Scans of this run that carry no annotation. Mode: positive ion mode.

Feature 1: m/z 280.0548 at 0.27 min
<productMz>82.934 86.085 96.909 104.094 162.027 176.043 176.970 220.989 221.994 280.055</productMz>
<relInt>45 98 71 353 87 52 35 837 59 1000</relInt>

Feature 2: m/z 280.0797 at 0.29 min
<productMz>86.093 104.102 162.043 164.024 176.059 221.008 222.015 244.106 262.116 280.080</productMz>
<relInt>80 283 75 42 26 781 51 26 57 1000</relInt>

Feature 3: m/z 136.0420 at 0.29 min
<productMz>76.037 78.996 91.050 110.972 118.991 119.011 136.042</productMz>
<relInt>20 18 15 12 11 187 1000</relInt>

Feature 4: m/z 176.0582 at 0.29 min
<productMz>83.018 112.076 115.034 116.066 118.081 130.056 130.091 158.085 159.072 176.058</productMz>
<relInt>33 34 52 552 358 53 109 129 194 1000</relInt>

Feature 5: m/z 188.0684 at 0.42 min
<productMz>84.078 84.960 97.967 126.132 127.035 128.035 128.931 130.086 165.068 188.066</productMz>
<relInt>93 174 78 96 159 139 81 87 99 1000</relInt>

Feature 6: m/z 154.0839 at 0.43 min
<productMz>110.032 110.070 111.053 126.052 136.040 154.086</productMz>
<relInt>88 41 90 81 120 1000</relInt>

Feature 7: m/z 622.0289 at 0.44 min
<productMz>164.918 176.066 203.054 226.045 234.980 247.931 331.956 351.970 540.001 622.027</productMz>
<relInt>101 115 167 107 81 94 72 67 83 1000</relInt>

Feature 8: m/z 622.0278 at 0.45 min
<productMz>164.920 176.064 203.052 210.044 226.041 227.925 331.950 455.995 540.003 622.028</productMz>
<relInt>83 44 143 52 79 36 46 40 82 1000</relInt>

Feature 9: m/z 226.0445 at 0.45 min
<productMz>90.975 104.992 116.073 120.078 121.081 135.000 163.004 166.087 167.074 226.044</productMz>
<relInt>247 207 106 625 168 103 98 576 122 1000</relInt>

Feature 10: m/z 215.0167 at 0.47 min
<productMz>83.025 86.096 132.003 132.100 149.935 154.049 154.082 157.026 157.126 215.017</productMz>
<relInt>238 216 162 321 133 194 448 124 162 1000</relInt>

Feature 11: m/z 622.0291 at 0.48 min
<productMz>203.053 204.059 234.984 250.954 267.939 290.934 477.986 540.000 558.005 622.031</productMz>
<relInt>108 63 81 43 61 42 72 50 40 1000</relInt>

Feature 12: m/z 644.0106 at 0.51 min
<productMz>164.918 176.065 188.076 203.051 203.900 210.053 226.044 293.990 332.960 644.014</productMz>
<relInt>407 270 113 233 118 135 510 120 192 1000</relInt>

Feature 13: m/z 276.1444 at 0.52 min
<productMz>96.923 132.100 132.121 137.035 147.074 149.030 220.077 230.142 258.134 276.146</productMz>
<relInt>135 148 135 138 290 158 158 352 181 1000</relInt>

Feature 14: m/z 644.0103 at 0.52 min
<productMz>154.085 164.919 176.064 203.047 204.060 226.033 283.000 306.850 507.004 644.009</productMz>
<relInt>304 406 290 460 275 250 225 217 217 1000</relInt>

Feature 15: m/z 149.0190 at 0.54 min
<productMz>84.960 85.045 85.086 89.061 103.053 104.992 121.066 126.035 131.052 149.019</productMz>
<relInt>215 115 112 106 191 126 191 121 171 1000</relInt>

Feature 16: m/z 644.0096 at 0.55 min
<productMz>154.085 164.920 176.066 203.057 204.062 226.046 280.088 429.104 515.934 644.014</productMz>
<relInt>76 108 175 127 92 275 104 84 71 1000</relInt>

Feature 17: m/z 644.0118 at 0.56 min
<productMz>154.082 176.068 203.053 204.062 210.053 226.046 272.962 316.138 338.121 644.019</productMz>
<relInt>283 280 624 223 327 437 157 303 207 1000</relInt>

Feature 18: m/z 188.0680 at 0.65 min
<productMz>82.945 83.021 84.964 89.063 97.970 105.936 127.042 142.966 181.948 188.069</productMz>
<relInt>195 853 242 195 390 195 247 195 316 1000</relInt>

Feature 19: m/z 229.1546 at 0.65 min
<productMz>87.048 95.087 97.068 125.987 127.037 141.956 142.087 153.963 159.963 229.156</productMz>
<relInt>111 85 99 159 189 76 214 88 81 1000</relInt>

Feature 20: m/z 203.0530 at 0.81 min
<productMz>84.960 97.971 113.964 118.945 136.955 141.957 144.063 150.978 159.971 203.053</productMz>
<relInt>423 302 351 472 202 774 210 298 589 1000</relInt>

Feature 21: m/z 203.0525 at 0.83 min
<productMz>84.959 113.963 118.943 136.953 141.957 159.971 161.092 163.024 178.975 203.052</productMz>
<relInt>211 132 280 94 359 400 88 102 153 1000</relInt>

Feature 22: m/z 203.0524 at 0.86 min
<productMz>84.958 97.969 113.965 118.943 141.961 144.101 145.016 159.969 160.961 203.054</productMz>
<relInt>199 151 162 180 235 98 123 252 138 1000</relInt>

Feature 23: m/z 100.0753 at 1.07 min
<productMz>99.044 100.075 100.112</productMz>
<relInt>38 1000 101</relInt>

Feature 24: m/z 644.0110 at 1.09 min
<productMz>104.048 120.083 166.078 296.035 324.087 328.748 377.925 496.056 509.110 644.016</productMz>
<relInt>168 116 133 137 203 123 172 158 119 1000</relInt>

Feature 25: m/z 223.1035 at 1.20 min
<productMz>84.959 120.079 131.000 131.050 133.029 149.025 150.029 165.981 166.087 177.056</productMz>
<relInt>214 1000 123 231 166 673 156 131 704 196</relInt>

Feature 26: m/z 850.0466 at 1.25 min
<productMz>130.063 210.045 418.020 465.446 512.068 643.526 652.985 807.999 808.993 850.054</productMz>
<relInt>122 202 179 122 172 116 122 1000 252 232</relInt>

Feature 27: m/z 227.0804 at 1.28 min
<productMz>85.102 120.081 120.931 121.087 122.059 128.956 131.051 166.085 167.054 227.081</productMz>
<relInt>105 1000 85 143 100 94 111 902 96 252</relInt>

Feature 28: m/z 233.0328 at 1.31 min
<productMz>84.960 125.986 134.011 143.999 144.936 162.967 174.989 177.993 188.073 193.041</productMz>
<relInt>1000 751 197 309 165 237 410 169 173 157</relInt>

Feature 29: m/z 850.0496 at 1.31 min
<productMz>194.018 203.052 212.919 218.968 227.926 543.980 675.986 807.998 808.060 809.041</productMz>
<relInt>159 243 141 141 171 174 144 1000 147 228</relInt>

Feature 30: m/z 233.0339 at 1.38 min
<productMz>84.959 85.028 125.982 143.996 154.969 162.968 181.041 200.132 208.982 222.935</productMz>
<relInt>611 577 597 1000 335 356 335 322 342 443</relInt>

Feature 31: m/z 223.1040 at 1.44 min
<productMz>89.962 120.076 120.087 121.083 134.938 143.995 149.024 177.053 179.028 186.989</productMz>
<relInt>90 109 107 136 131 90 1000 263 92 92</relInt>

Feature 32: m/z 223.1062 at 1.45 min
<productMz>84.957 120.081 122.087 141.962 145.023 149.023 166.087 177.055 177.098 181.044</productMz>
<relInt>149 325 119 210 125 571 277 1000 201 131</relInt>

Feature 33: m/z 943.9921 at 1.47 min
<productMz>189.066 249.066 358.004 485.038 582.161 610.444 619.885 629.098 787.153 943.986</productMz>
<relInt>61 58 63 104 61 72 88 58 54 1000</relInt>

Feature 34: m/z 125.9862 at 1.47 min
<productMz>84.959 101.998 107.018 107.047 107.948 109.067</productMz>
<relInt>1000 134 50 93 115 90</relInt>

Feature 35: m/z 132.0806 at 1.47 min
<productMz>84.961 86.096 96.120 98.016 102.969 113.949 115.035 116.039 117.058 132.079</productMz>
<relInt>318 445 69 124 175 117 328 168 255 1000</relInt>

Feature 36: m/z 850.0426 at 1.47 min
<productMz>212.907 227.920 243.944 299.006 359.966 464.027 642.676 675.995 808.000 808.998</productMz>
<relInt>179 233 188 213 175 154 167 188 1000 492</relInt>

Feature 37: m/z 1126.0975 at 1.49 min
<productMz>146.057 159.090 188.070 189.073 203.054 205.097 206.103 677.982 922.004 943.999</productMz>
<relInt>278 98 1000 133 127 926 108 84 459 177</relInt>

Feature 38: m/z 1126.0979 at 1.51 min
<productMz>146.059 159.093 170.058 188.071 203.053 205.096 206.100 922.013 923.014 944.001</productMz>
<relInt>158 73 72 1000 201 666 149 181 65 84</relInt>

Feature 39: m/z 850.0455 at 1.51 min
<productMz>245.935 248.915 249.055 320.843 320.982 502.984 604.054 807.698 808.004 809.007</productMz>
<relInt>180 186 225 108 120 120 117 132 1000 156</relInt>

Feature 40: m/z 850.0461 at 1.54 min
<productMz>169.046 210.049 236.984 320.911 375.004 463.111 568.054 645.605 680.151 808.003</productMz>
<relInt>92 92 92 108 94 99 104 113 94 1000</relInt>

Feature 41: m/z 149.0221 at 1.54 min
<productMz>83.053 84.959 88.952 102.967 114.938 116.051 117.921 121.037 121.068 149.025</productMz>
<relInt>225 1000 126 162 140 216 50 158 158 414</relInt>

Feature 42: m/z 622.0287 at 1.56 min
<productMz>212.914 243.938 245.940 247.934 248.911 267.944 269.938 477.991 540.007 622.030</productMz>
<relInt>30 36 32 31 38 37 38 49 110 1000</relInt>

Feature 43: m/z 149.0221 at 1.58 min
<productMz>84.960 85.048 88.076 116.003 123.079 124.952 130.969 138.990 145.040 149.024</productMz>
<relInt>1000 127 115 112 151 121 100 103 100 365</relInt>

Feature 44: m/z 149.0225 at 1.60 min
<productMz>84.958 85.027 102.974 113.093 115.979 130.029 130.971 131.004 137.027 149.022</productMz>
<relInt>677 177 130 165 114 161 177 110 138 1000</relInt>

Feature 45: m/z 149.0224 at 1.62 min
<productMz>84.959 88.030 95.084 103.055 108.078 112.892 121.065 126.053 132.004 149.025</productMz>
<relInt>285 293 169 120 120 125 189 177 161 1000</relInt>

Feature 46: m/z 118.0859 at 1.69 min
<productMz>117.056 118.065 118.086</productMz>
<relInt>98 418 1000</relInt>

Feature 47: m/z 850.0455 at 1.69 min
<productMz>167.941 216.063 227.081 299.920 531.003 585.503 694.143 749.925 808.000 850.041</productMz>
<relInt>149 167 298 170 163 142 156 138 1000 170</relInt>

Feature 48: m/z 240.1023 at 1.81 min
<productMz>113.966 166.080 167.026 176.988 181.071 181.997 200.068 212.067 230.077 240.103</productMz>
<relInt>50 56 51 50 211 54 45 62 45 1000</relInt>

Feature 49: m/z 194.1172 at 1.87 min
<productMz>84.960 85.064 98.059 121.028 135.044 157.016 161.098 166.981 170.049 194.120</productMz>
<relInt>276 131 188 137 1000 178 120 117 137 735</relInt>

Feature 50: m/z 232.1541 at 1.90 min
<productMz>84.957 85.028 86.097 142.821 173.078 185.027 186.026 210.918 221.012 232.153</productMz>
<relInt>120 663 43 48 206 93 110 42 45 1000</relInt>

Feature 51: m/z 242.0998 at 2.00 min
<productMz>100.967 116.020 181.078 182.065 182.141 202.017 213.043 224.090 226.060 242.102</productMz>
<relInt>97 119 257 119 150 109 97 94 99 1000</relInt>

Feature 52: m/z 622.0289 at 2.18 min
<productMz>227.924 229.920 267.936 268.927 393.961 413.975 477.992 539.997 558.022 622.030</productMz>
<relInt>51 47 92 59 51 48 45 117 109 1000</relInt>

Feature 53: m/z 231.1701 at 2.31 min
<productMz>84.956 125.005 144.000 164.004 170.086 188.034 210.087 213.153 223.048 231.170</productMz>
<relInt>135 104 121 147 130 106 138 172 111 1000</relInt>

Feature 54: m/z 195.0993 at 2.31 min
<productMz>95.087 113.967 121.029 135.046 157.965 159.021 167.119 171.021 179.070 195.099</productMz>
<relInt>161 142 193 365 161 274 153 139 157 1000</relInt>

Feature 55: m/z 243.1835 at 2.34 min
<productMz>84.082 85.029 102.091 146.061 159.970 183.147 185.081 187.098 193.137 199.088</productMz>
<relInt>209 1000 536 151 153 187 289 167 271 164</relInt>

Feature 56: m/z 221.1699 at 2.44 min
<productMz>102.093 103.051 123.116 131.000 149.020 159.950 163.059 177.054 205.119 221.170</productMz>
<relInt>276 136 292 77 191 97 120 112 69 1000</relInt>

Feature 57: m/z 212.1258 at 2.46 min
<productMz>84.081 85.065 99.081 126.999 131.930 149.942 172.958 181.015 184.085 212.125</productMz>
<relInt>359 198 194 317 198 257 262 190 190 1000</relInt>

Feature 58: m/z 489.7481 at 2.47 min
<productMz>110.072 179.098 203.053 211.119 248.070 286.124 342.158 455.548 480.738 489.748</productMz>
<relInt>297 217 221 197 201 225 197 225 301 1000</relInt>

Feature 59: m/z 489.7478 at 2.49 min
<productMz>195.084 198.134 260.087 277.083 287.104 294.170 318.128 383.216 423.942 489.752</productMz>
<relInt>119 72 68 116 103 71 72 74 74 1000</relInt>

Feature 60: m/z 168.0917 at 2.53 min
<productMz>84.959 102.023 102.972 110.995 111.045 125.986 136.040 150.123 162.008 165.053</productMz>
<relInt>1000 260 237 209 350 362 282 203 243 282</relInt>

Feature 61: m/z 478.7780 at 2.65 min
<productMz>84.079 102.092 123.118 167.106 384.773 384.855 385.274 385.777 415.401 429.204</productMz>
<relInt>128 153 124 107 1000 86 517 193 87 101</relInt>

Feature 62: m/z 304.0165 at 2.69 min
<productMz>123.078 125.020 130.069 163.010 178.135 184.004 199.028 204.042 241.107 302.073</productMz>
<relInt>721 519 1000 904 587 827 711 616 664 510</relInt>

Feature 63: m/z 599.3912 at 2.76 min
<productMz>184.172 202.111 235.047 240.135 245.145 301.070 318.058 511.172 534.606 599.394</productMz>
<relInt>422 170 147 154 147 268 167 144 209 1000</relInt>

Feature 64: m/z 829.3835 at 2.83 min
<productMz>124.087 159.088 296.153 306.119 324.149 435.173 436.194 450.948 538.159 829.382</productMz>
<relInt>178 234 429 264 416 343 201 178 182 1000</relInt>

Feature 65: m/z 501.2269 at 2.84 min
<productMz>166.072 223.142 224.144 225.105 226.137 283.188 301.072 306.125 435.188 468.110</productMz>
<relInt>75 1000 103 85 88 78 697 83 75 72</relInt>

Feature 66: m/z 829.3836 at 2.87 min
<productMz>110.069 159.091 274.094 279.083 296.145 301.075 324.159 386.100 413.187 829.386</productMz>
<relInt>230 310 239 247 343 515 272 213 280 1000</relInt>

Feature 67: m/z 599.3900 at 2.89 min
<productMz>102.091 123.055 129.101 202.107 216.120 274.075 274.093 385.264 575.988 599.392</productMz>
<relInt>111 84 123 98 117 95 182 89 201 1000</relInt>

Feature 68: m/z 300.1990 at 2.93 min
<productMz>102.090 103.094 115.038 123.116 168.137 193.138 202.104 216.125 240.086 300.198</productMz>
<relInt>742 137 119 202 143 1000 299 169 122 751</relInt>

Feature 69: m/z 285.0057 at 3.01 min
<productMz>117.056 143.071 223.969 224.973 225.968 265.980 266.987 267.980 268.982 285.005</productMz>
<relInt>198 134 259 78 585 199 121 1000 133 98</relInt>

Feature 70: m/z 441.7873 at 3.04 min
<productMz>86.096 123.117 136.081 145.050 202.107 216.119 284.180 299.137 353.666 441.791</productMz>
<relInt>229 167 164 160 198 243 148 426 181 1000</relInt>

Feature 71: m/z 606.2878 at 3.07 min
<productMz>155.079 181.095 196.118 199.103 254.148 346.201 352.202 562.248 604.314 606.294</productMz>
<relInt>141 167 120 135 147 122 147 118 167 1000</relInt>

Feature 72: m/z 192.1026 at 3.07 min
<productMz>82.980 99.079 124.003 135.042 149.061 149.951 150.018 174.966 187.028 192.103</productMz>
<relInt>99 96 111 159 93 111 134 91 119 1000</relInt>

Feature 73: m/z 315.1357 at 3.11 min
<productMz>120.081 170.077 175.011 178.005 179.011 193.123 211.831 269.129 297.134 315.135</productMz>
<relInt>228 224 167 194 182 182 194 236 304 1000</relInt>

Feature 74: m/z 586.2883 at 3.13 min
<productMz>86.095 203.070 225.097 296.127 324.130 379.090 424.191 501.239 501.740 563.969</productMz>
<relInt>258 1000 190 325 243 198 295 653 190 194</relInt>

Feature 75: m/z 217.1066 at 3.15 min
<productMz>111.080 116.944 118.069 133.925 139.077 172.135 187.068 193.124 199.142 214.004</productMz>
<relInt>419 400 1000 628 581 990 409 609 990 381</relInt>

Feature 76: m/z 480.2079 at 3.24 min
<productMz>175.075 194.081 196.094 203.069 225.096 285.125 304.155 307.113 435.193 480.212</productMz>
<relInt>192 296 152 884 168 533 443 213 199 1000</relInt>

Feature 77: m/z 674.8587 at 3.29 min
<productMz>86.095 129.100 130.063 136.078 274.096 277.140 294.186 430.220 564.317 674.861</productMz>
<relInt>159 145 153 194 255 196 141 183 138 1000</relInt>

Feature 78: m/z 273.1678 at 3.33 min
<productMz>140.067 165.091 170.039 179.071 194.091 214.064 239.095 240.094 271.117 273.169</productMz>
<relInt>54 48 53 97 47 52 80 49 83 1000</relInt>

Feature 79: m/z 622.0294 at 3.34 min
<productMz>86.096 228.908 245.939 267.937 464.261 477.986 491.268 540.007 618.849 622.031</productMz>
<relInt>79 54 99 57 45 67 51 79 54 1000</relInt>

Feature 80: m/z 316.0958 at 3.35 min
<productMz>112.084 131.064 132.065 139.040 172.070 177.066 187.126 255.012 270.100 316.098</productMz>
<relInt>53 1000 139 853 85 47 47 68 165 289</relInt>

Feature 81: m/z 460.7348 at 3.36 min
<productMz>151.075 159.094 237.135 250.145 263.139 264.142 283.106 287.129 350.167 460.731</productMz>
<relInt>150 104 147 104 1000 120 98 98 103 158</relInt>

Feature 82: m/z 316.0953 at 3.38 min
<productMz>100.098 111.047 128.081 131.064 132.063 139.039 143.095 152.973 270.102 316.094</productMz>
<relInt>239 88 66 974 70 1000 70 63 130 254</relInt>

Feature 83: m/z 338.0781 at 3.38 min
<productMz>86.098 139.043 159.088 238.048 239.054 240.049 249.072 264.030 272.831 338.081</productMz>
<relInt>96 112 316 753 118 102 86 447 86 1000</relInt>

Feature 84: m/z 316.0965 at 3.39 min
<productMz>97.077 100.099 101.103 128.085 131.063 132.068 139.038 270.101 299.095 316.095</productMz>
<relInt>43 154 51 41 1000 68 700 95 68 381</relInt>

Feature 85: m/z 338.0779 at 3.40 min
<productMz>86.096 111.077 195.090 238.052 239.058 245.878 264.029 265.098 283.200 319.262</productMz>
<relInt>175 80 137 1000 166 93 273 79 88 89</relInt>

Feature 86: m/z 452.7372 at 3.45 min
<productMz>120.082 132.105 195.112 209.140 254.160 263.139 264.144 356.695 370.198 452.743</productMz>
<relInt>77 115 93 84 134 1000 153 85 214 205</relInt>

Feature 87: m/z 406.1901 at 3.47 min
<productMz>86.095 128.104 129.113 164.111 230.140 245.183 282.130 287.196 288.193 323.197</productMz>
<relInt>366 911 356 238 242 516 203 1000 349 231</relInt>

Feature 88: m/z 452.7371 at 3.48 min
<productMz>120.081 254.161 263.139 264.142 321.671 350.171 361.196 370.198 443.734 452.738</productMz>
<relInt>134 104 1000 252 77 125 71 208 85 291</relInt>

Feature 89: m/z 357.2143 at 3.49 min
<productMz>115.038 123.120 143.094 145.051 159.064 202.107 216.123 250.154 263.160 357.214</productMz>
<relInt>111 131 207 73 99 198 305 1000 104 684</relInt>

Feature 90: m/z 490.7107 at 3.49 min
<productMz>110.072 160.056 189.131 434.157 436.785 452.248 465.714 470.202 481.703 490.709</productMz>
<relInt>146 77 69 86 70 84 121 70 70 1000</relInt>

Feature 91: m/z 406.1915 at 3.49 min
<productMz>86.096 128.105 230.140 245.183 250.116 281.063 287.196 288.159 288.205 404.167</productMz>
<relInt>141 707 137 113 103 91 1000 94 172 90</relInt>

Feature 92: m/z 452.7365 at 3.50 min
<productMz>120.081 155.080 254.160 263.139 264.143 350.172 361.192 370.197 371.198 452.737</productMz>
<relInt>239 97 75 1000 126 102 58 228 66 115</relInt>

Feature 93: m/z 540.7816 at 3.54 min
<productMz>86.096 195.109 238.972 245.062 278.038 401.724 498.494 507.505 518.254 518.682</productMz>
<relInt>1000 244 263 282 249 244 314 765 282 244</relInt>

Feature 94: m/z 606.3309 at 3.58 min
<productMz>86.095 139.096 225.168 271.146 330.191 475.245 484.240 531.778 597.829 606.331</productMz>
<relInt>348 273 364 235 311 424 292 436 246 1000</relInt>

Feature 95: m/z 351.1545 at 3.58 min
<productMz>160.134 163.089 188.069 205.096 206.105 207.123 216.105 308.078 333.142 349.212</productMz>
<relInt>357 1000 351 804 738 661 298 333 405 357</relInt>

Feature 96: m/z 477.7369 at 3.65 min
<productMz>86.095 132.101 158.082 177.077 228.098 245.181 263.127 398.211 412.192 465.196</productMz>
<relInt>1000 473 142 208 158 138 127 138 160 140</relInt>

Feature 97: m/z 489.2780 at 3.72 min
<productMz>129.100 157.098 185.092 197.084 203.078 233.162 293.146 445.245 480.245 489.282</productMz>
<relInt>688 522 401 749 336 296 773 283 287 1000</relInt>

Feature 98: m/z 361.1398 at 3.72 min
<productMz>89.057 133.084 155.098 198.089 213.100 225.080 299.140 317.885 343.130 361.136</productMz>
<relInt>256 196 253 196 210 165 1000 182 503 608</relInt>

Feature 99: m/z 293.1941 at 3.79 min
<productMz>156.141 171.071 194.083 202.125 211.127 212.096 220.132 230.106 248.117 293.194</productMz>
<relInt>199 201 327 203 1000 438 661 669 256 311</relInt>

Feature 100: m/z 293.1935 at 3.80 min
<productMz>156.139 171.074 193.124 194.084 211.127 212.097 220.134 230.106 248.115 280.189</productMz>
<relInt>257 213 199 454 955 734 1000 927 442 222</relInt>

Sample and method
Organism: Homo sapiens
MS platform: maXis 4G
Preparation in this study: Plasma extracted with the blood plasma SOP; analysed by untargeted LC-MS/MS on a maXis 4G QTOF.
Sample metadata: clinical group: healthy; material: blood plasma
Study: Nobel twin study blood plasma
Accession: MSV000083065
